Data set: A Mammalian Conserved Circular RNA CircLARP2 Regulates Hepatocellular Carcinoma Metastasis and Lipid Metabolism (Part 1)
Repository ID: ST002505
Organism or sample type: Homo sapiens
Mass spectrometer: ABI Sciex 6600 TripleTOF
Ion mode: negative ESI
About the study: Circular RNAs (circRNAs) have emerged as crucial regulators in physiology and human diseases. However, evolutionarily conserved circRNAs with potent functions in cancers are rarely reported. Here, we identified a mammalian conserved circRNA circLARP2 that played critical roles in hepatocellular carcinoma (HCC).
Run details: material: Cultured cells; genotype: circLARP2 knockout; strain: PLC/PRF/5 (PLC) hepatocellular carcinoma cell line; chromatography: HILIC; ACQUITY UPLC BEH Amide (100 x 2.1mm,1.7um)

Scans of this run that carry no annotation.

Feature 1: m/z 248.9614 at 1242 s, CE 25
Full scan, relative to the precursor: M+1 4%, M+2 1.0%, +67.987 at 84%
peak 112.985 / 100

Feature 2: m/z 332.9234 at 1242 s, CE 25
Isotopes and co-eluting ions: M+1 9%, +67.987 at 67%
peak 112.985 / 100; peak 180.973 / 9; peak 214.919 / 6; peak 265.149 / 20

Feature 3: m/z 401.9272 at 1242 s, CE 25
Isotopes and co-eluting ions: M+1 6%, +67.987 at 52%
peak 112.985 / 8; peak 129.975 / 100; peak 197.963 / 6; peak 231.883 / 6; peak 323.692 / 6

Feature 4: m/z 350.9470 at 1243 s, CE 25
peak 98.956 / 23; peak 102.956 / 28; peak 114.951 / 16; peak 139.853 / 12; peak 142.946 / 15; peak 146.905 / 13; peak 146.965 / 71; peak 146.982 / 100; peak 157.012 / 25; peak 158.037 / 13; peak 164.120 / 14; peak 221.156 / 16; peak 233.032 / 14; peak 236.105 / 28; peak 283.264 / 94; peak 293.178 / 36; peak 307.026 / 18; peak 333.004 / 24

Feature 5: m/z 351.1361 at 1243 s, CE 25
peak 98.956 / 16; peak 102.956 / 33; peak 112.985 / 15; peak 114.951 / 15; peak 142.946 / 15; peak 146.966 / 71; peak 146.982 / 100; peak 157.011 / 17; peak 215.005 / 16; peak 215.026 / 24; peak 221.155 / 23; peak 236.106 / 35; peak 283.265 / 88; peak 293.178 / 38; peak 293.261 / 14; peak 307.025 / 13; peak 333.004 / 15; peak 351.135 / 53

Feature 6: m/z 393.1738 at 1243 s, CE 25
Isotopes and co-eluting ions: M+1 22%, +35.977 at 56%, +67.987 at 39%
peak 102.956 / 9; peak 104.953 / 27; peak 112.985 / 12; peak 121.943 / 11; peak 144.904 / 10; peak 189.009 / 9; peak 274.722 / 7; peak 325.186 / 100

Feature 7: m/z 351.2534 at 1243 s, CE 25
peak 89.024 / 20; peak 98.956 / 17; peak 102.956 / 22; peak 114.951 / 16; peak 142.946 / 20; peak 146.966 / 50; peak 146.983 / 84; peak 157.011 / 19; peak 221.156 / 19; peak 236.106 / 42; peak 283.265 / 100; peak 293.177 / 31; peak 333.005 / 19; peak 351.253 / 35

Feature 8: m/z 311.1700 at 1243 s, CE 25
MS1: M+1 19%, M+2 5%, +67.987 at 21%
peak 92.927 / 3; peak 146.961 / 2; peak 174.956 / 21; peak 216.200 / 1; peak 242.943 / 1; peak 311.170 / 100

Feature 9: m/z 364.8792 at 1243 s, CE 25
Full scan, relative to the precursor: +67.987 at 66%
peak 92.927 / 100; peak 102.956 / 67; peak 112.985 / 9; peak 128.064 / 6; peak 160.915 / 11; peak 170.943 / 13; peak 216.254 / 9; peak 228.904 / 26; peak 233.037 / 6; peak 297.154 / 25

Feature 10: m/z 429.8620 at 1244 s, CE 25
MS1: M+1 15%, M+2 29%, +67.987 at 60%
peak 92.547 / 21; peak 124.727 / 20; peak 173.201 / 22; peak 225.898 / 100; peak 286.017 / 21; peak 316.412 / 24

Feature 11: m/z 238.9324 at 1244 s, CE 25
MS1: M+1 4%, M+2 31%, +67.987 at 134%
peak 102.956 / 100; peak 112.985 / 9

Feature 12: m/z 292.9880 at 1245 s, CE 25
peak 89.024 / 49; peak 92.927 / 10; peak 96.959 / 4; peak 145.825 / 4; peak 156.895 / 8; peak 157.012 / 52; peak 209.952 / 4; peak 217.175 / 5; peak 217.867 / 7; peak 220.147 / 15; peak 221.155 / 66; peak 221.178 / 6; peak 223.926 / 5; peak 224.991 / 4; peak 236.106 / 100; peak 236.133 / 8

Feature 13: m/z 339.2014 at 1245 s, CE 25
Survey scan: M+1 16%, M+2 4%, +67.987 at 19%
peak 102.956 / 1; peak 112.985 / 1; peak 119.946 / 2; peak 124.134 / 1; peak 129.976 / 1; peak 135.125 / 1; peak 203.936 / 1; peak 214.194 / 1; peak 339.201 / 100

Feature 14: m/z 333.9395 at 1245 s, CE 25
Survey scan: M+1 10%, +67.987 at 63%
peak 112.985 / 5; peak 129.975 / 100; peak 214.116 / 5

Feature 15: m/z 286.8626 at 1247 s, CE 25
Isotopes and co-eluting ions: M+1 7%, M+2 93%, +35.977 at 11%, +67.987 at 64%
peak 92.927 / 100; peak 102.956 / 11; peak 150.886 / 5; peak 244.936 / 4; peak 256.971 / 5

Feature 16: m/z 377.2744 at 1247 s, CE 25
peak 102.956 / 7; peak 104.953 / 100; peak 112.985 / 21; peak 156.807 / 5; peak 172.941 / 10; peak 174.000 / 7; peak 214.014 / 17; peak 240.927 / 10; peak 339.112 / 6

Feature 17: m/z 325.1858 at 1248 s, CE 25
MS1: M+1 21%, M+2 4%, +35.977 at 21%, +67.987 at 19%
peak 102.956 / 1; peak 104.953 / 4; peak 112.985 / 1; peak 119.946 / 1; peak 121.943 / 2; peak 123.902 / 1; peak 144.903 / 1; peak 170.095 / 1; peak 189.009 / 1; peak 214.759 / 1; peak 215.238 / 2; peak 239.950 / 1; peak 265.149 / 1; peak 325.186 / 100

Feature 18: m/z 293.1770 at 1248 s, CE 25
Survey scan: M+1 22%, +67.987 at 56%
peak 89.024 / 55; peak 92.928 / 15; peak 112.985 / 6; peak 156.896 / 6; peak 157.012 / 61; peak 208.018 / 7; peak 220.148 / 16; peak 221.155 / 66; peak 236.106 / 100; peak 250.944 / 6; peak 261.722 / 5; peak 293.179 / 63

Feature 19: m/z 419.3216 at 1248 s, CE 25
peak 112.985 / 38; peak 146.966 / 60; peak 146.983 / 81; peak 213.818 / 100; peak 221.802 / 31

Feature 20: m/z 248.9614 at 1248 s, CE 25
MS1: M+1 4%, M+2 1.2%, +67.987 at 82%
peak 112.985 / 100

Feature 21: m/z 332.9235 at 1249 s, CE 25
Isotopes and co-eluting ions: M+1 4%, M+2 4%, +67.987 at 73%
peak 112.985 / 100; peak 180.973 / 10; peak 265.149 / 17

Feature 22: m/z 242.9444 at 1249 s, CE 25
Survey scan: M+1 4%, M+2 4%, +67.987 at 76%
peak 122.894 / 9; peak 146.961 / 26; peak 174.956 / 100; peak 214.951 / 5

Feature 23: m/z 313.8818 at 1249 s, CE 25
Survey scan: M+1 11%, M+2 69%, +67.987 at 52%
peak 92.927 / 11; peak 119.946 / 100; peak 151.892 / 6; peak 201.995 / 11; peak 245.983 / 9

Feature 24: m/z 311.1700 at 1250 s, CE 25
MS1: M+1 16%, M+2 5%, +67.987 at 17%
peak 92.927 / 3; peak 146.961 / 2; peak 174.956 / 22; peak 216.202 / 1; peak 242.943 / 1; peak 311.170 / 100

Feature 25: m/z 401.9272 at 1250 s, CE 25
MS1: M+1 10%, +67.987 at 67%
peak 83.945 / 5; peak 112.985 / 9; peak 129.975 / 100; peak 197.964 / 11; peak 216.830 / 6

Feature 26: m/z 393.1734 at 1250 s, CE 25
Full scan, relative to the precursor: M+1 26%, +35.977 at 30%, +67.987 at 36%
peak 92.927 / 7; peak 102.955 / 13; peak 104.953 / 31; peak 112.985 / 9; peak 119.946 / 8; peak 129.976 / 9; peak 139.032 / 8; peak 188.893 / 10; peak 189.008 / 12; peak 217.874 / 12; peak 311.144 / 8; peak 325.185 / 100

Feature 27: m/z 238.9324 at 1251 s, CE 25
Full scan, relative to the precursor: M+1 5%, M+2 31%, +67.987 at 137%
peak 102.956 / 100; peak 112.985 / 9

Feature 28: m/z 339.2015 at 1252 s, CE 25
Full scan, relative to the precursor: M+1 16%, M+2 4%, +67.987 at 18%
peak 80.014 / 1; peak 92.927 / 1; peak 102.956 / 2; peak 112.985 / 1; peak 119.946 / 2; peak 126.905 / 1; peak 158.929 / 1; peak 194.939 / 1; peak 203.937 / 2; peak 214.101 / 2; peak 339.201 / 100

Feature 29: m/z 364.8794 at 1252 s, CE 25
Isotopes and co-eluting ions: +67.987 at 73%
peak 92.927 / 100; peak 102.956 / 73; peak 120.889 / 6; peak 160.915 / 12; peak 170.944 / 11; peak 228.903 / 35; peak 297.155 / 27

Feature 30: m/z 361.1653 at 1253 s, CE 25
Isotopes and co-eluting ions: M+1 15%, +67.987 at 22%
peak 89.024 / 21; peak 92.927 / 8; peak 112.985 / 19; peak 156.895 / 12; peak 157.012 / 100; peak 206.839 / 7; peak 221.155 / 39; peak 225.898 / 13; peak 236.106 / 77; peak 293.178 / 61; peak 361.167 / 12

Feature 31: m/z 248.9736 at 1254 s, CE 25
peak 112.985 / 100; peak 248.974 / 53

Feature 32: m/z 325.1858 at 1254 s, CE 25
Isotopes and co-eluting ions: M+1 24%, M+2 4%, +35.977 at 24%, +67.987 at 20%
peak 102.956 / 2; peak 104.953 / 5; peak 112.985 / 1; peak 121.943 / 3; peak 129.976 / 1; peak 144.903 / 1; peak 189.008 / 1; peak 214.172 / 2; peak 253.070 / 1; peak 265.148 / 1; peak 285.238 / 1; peak 316.737 / 1; peak 325.186 / 100

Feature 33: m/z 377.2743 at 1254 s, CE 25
peak 85.042 / 7; peak 102.957 / 6; peak 104.953 / 100; peak 112.985 / 20; peak 157.011 / 6; peak 172.942 / 12; peak 270.833 / 6; peak 347.177 / 6

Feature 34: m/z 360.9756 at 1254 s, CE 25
peak 89.024 / 27; peak 112.985 / 20; peak 135.150 / 7; peak 156.895 / 6; peak 157.012 / 100; peak 164.926 / 7; peak 170.787 / 7; peak 214.029 / 23; peak 221.155 / 35; peak 236.106 / 62; peak 293.177 / 54

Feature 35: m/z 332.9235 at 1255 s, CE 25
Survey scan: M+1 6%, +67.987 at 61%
peak 94.924 / 5; peak 112.985 / 100; peak 180.973 / 6; peak 265.149 / 18

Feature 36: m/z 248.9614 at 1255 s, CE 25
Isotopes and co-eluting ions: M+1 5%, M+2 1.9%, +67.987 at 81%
peak 112.985 / 100

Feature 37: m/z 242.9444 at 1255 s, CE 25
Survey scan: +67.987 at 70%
peak 122.894 / 9; peak 146.961 / 27; peak 174.956 / 100

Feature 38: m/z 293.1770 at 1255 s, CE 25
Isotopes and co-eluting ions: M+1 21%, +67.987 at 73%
peak 89.024 / 58; peak 92.927 / 9; peak 112.984 / 9; peak 133.938 / 6; peak 156.895 / 7; peak 157.012 / 69; peak 208.066 / 6; peak 220.147 / 16; peak 221.155 / 65; peak 236.106 / 100; peak 250.945 / 5; peak 293.179 / 59

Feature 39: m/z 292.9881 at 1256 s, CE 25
peak 89.024 / 63; peak 92.927 / 8; peak 94.925 / 5; peak 112.986 / 6; peak 156.896 / 9; peak 157.012 / 72; peak 208.066 / 8; peak 214.135 / 12; peak 220.148 / 20; peak 221.155 / 67; peak 236.106 / 100

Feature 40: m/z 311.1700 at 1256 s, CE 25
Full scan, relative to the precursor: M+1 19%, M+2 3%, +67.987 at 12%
peak 92.927 / 3; peak 146.961 / 3; peak 174.956 / 24; peak 216.201 / 1; peak 311.170 / 100

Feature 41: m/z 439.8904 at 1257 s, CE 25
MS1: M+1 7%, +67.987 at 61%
peak 85.923 / 7; peak 112.985 / 16; peak 119.946 / 15; peak 145.931 / 13; peak 230.108 / 8; peak 235.927 / 100; peak 351.674 / 8

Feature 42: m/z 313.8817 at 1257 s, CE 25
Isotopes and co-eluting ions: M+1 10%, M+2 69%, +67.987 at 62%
peak 92.927 / 15; peak 119.946 / 100; peak 129.976 / 6; peak 132.021 / 5; peak 185.053 / 5; peak 214.773 / 15

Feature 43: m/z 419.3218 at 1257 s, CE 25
peak 102.957 / 70; peak 112.985 / 62; peak 146.965 / 98; peak 146.983 / 100; peak 157.012 / 71; peak 172.849 / 48; peak 217.876 / 87; peak 314.120 / 59; peak 351.137 / 98

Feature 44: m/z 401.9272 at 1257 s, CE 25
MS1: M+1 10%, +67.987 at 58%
peak 112.985 / 8; peak 129.975 / 100; peak 197.964 / 9; peak 215.171 / 11; peak 223.982 / 6; peak 257.168 / 5

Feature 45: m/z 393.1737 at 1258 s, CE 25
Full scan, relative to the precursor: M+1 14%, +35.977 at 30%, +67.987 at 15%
peak 102.956 / 10; peak 104.953 / 23; peak 112.985 / 12; peak 121.943 / 11; peak 144.903 / 6; peak 189.008 / 15; peak 325.185 / 100; peak 370.225 / 7

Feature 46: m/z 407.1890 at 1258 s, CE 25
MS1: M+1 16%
peak 92.927 / 10; peak 102.956 / 13; peak 119.947 / 17; peak 170.095 / 9; peak 301.909 / 13; peak 339.200 / 100; peak 392.886 / 9

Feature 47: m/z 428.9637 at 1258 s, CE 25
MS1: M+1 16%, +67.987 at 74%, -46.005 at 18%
peak 89.023 / 24; peak 112.985 / 31; peak 157.012 / 100; peak 293.178 / 22; peak 402.733 / 19

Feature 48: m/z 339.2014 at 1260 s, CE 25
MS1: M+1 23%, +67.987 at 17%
peak 102.956 / 2; peak 112.985 / 2; peak 119.946 / 3; peak 144.924 / 1; peak 203.936 / 2; peak 214.105 / 2; peak 214.126 / 2; peak 339.201 / 100

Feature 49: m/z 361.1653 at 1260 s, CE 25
peak 79.102 / 5; peak 89.024 / 30; peak 112.985 / 18; peak 157.012 / 100; peak 166.924 / 8; peak 217.875 / 10; peak 221.155 / 38; peak 236.106 / 59; peak 293.177 / 52; peak 361.166 / 15

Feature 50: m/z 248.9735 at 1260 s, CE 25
peak 112.985 / 100; peak 248.974 / 60

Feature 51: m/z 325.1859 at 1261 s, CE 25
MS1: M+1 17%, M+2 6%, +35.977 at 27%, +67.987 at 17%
peak 102.956 / 1; peak 104.953 / 6; peak 112.985 / 1; peak 114.117 / 1; peak 119.946 / 1; peak 121.944 / 4; peak 129.974 / 1; peak 172.156 / 1; peak 189.008 / 2; peak 209.753 / 1; peak 216.828 / 1; peak 265.148 / 2; peak 301.766 / 1; peak 325.186 / 100

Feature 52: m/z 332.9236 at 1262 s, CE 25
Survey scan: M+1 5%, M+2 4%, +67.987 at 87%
peak 112.985 / 100; peak 180.973 / 8; peak 265.148 / 15

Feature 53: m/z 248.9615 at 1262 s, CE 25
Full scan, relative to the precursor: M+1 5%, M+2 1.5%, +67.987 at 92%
peak 112.985 / 100

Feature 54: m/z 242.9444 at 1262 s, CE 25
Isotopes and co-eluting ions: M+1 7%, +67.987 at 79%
peak 122.893 / 9; peak 146.961 / 27; peak 174.956 / 100

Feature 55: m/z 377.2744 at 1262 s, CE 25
peak 104.953 / 100; peak 112.985 / 25; peak 157.012 / 8; peak 170.083 / 5; peak 172.942 / 12; peak 214.033 / 14; peak 214.158 / 5; peak 240.930 / 9; peak 371.708 / 6

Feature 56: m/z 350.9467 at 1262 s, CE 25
peak 89.023 / 15; peak 98.956 / 19; peak 102.956 / 24; peak 112.986 / 10; peak 142.946 / 34; peak 146.906 / 11; peak 146.967 / 60; peak 146.983 / 100; peak 157.011 / 31; peak 217.779 / 10; peak 221.154 / 9; peak 236.106 / 38; peak 246.845 / 9; peak 283.266 / 39; peak 293.178 / 19; peak 307.023 / 17; peak 333.003 / 28

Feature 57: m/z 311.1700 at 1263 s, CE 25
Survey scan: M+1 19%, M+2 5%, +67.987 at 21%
peak 92.927 / 3; peak 104.953 / 1; peak 146.961 / 3; peak 174.956 / 29; peak 242.943 / 2; peak 311.170 / 100

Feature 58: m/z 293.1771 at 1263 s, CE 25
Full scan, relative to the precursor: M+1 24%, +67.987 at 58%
peak 89.024 / 91; peak 92.927 / 6; peak 96.921 / 5; peak 112.985 / 11; peak 156.895 / 7; peak 157.012 / 91; peak 208.064 / 6; peak 220.148 / 18; peak 221.155 / 67; peak 236.106 / 100; peak 250.944 / 11; peak 293.179 / 52

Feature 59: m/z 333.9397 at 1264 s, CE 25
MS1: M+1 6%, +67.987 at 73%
peak 112.985 / 6; peak 129.975 / 100

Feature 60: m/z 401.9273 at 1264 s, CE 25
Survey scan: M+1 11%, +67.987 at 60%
peak 112.985 / 9; peak 129.975 / 100; peak 197.964 / 7; peak 301.903 / 4

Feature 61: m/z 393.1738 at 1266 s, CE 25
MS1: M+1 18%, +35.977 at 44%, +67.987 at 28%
peak 92.928 / 10; peak 102.956 / 20; peak 104.953 / 39; peak 112.985 / 14; peak 119.947 / 11; peak 121.944 / 11; peak 144.903 / 8; peak 188.893 / 12; peak 189.009 / 13; peak 217.882 / 8; peak 325.186 / 100

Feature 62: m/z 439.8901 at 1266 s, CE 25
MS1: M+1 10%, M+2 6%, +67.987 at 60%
peak 112.985 / 22; peak 119.946 / 12; peak 213.977 / 20; peak 235.927 / 100; peak 235.954 / 12; peak 261.863 / 6; peak 289.795 / 7; peak 303.343 / 6; peak 352.049 / 7; peak 413.951 / 6

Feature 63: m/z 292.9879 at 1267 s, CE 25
peak 89.024 / 96; peak 92.927 / 7; peak 96.922 / 7; peak 112.984 / 10; peak 118.149 / 6; peak 156.894 / 8; peak 157.012 / 100; peak 164.896 / 6; peak 164.927 / 6; peak 208.066 / 9; peak 216.252 / 7; peak 220.147 / 14; peak 221.155 / 66; peak 224.994 / 10; peak 236.106 / 84

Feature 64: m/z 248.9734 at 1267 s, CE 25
peak 112.985 / 100; peak 248.974 / 42

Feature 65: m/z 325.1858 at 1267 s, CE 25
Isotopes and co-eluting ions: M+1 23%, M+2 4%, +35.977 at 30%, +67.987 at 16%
peak 92.927 / 1; peak 102.956 / 3; peak 104.953 / 10; peak 112.985 / 2; peak 119.946 / 2; peak 121.943 / 6; peak 129.976 / 1; peak 144.903 / 2; peak 176.089 / 1; peak 189.007 / 3; peak 325.186 / 100

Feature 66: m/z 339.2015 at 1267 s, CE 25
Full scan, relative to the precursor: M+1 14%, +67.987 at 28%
peak 102.956 / 2; peak 112.985 / 2; peak 119.946 / 4; peak 158.927 / 3; peak 202.918 / 2; peak 203.937 / 5; peak 216.848 / 2; peak 240.841 / 2; peak 250.903 / 2; peak 339.201 / 100

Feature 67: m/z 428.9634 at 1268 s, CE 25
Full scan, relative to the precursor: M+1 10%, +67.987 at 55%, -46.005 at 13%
peak 89.024 / 27; peak 112.985 / 23; peak 157.012 / 100; peak 165.194 / 7; peak 221.158 / 8; peak 372.799 / 8

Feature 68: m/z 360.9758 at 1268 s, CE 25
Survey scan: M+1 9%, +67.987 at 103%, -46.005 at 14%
peak 89.024 / 28; peak 112.985 / 11; peak 157.012 / 100; peak 220.148 / 4; peak 221.156 / 12; peak 225.000 / 7; peak 236.106 / 24; peak 293.178 / 21

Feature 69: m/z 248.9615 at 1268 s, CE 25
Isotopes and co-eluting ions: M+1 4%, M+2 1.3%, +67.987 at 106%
peak 112.985 / 100

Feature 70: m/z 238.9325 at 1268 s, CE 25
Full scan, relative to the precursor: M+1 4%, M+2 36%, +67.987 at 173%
peak 102.956 / 100; peak 112.985 / 9

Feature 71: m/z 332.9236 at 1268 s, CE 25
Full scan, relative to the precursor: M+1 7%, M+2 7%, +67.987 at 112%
peak 112.985 / 100; peak 180.973 / 8; peak 265.148 / 9

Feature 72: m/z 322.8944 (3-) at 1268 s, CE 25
peak 102.956 / 100; peak 104.953 / 16; peak 112.985 / 18; peak 170.945 / 9; peak 186.939 / 6; peak 215.410 / 7; peak 248.940 / 4; peak 254.925 / 14; peak 255.234 / 9; peak 265.149 / 8

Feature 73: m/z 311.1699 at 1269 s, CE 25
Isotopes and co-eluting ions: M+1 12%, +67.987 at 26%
peak 92.927 / 4; peak 146.961 / 5; peak 174.956 / 67; peak 311.170 / 100

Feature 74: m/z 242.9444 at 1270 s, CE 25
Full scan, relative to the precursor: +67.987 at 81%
peak 146.961 / 26; peak 174.956 / 100
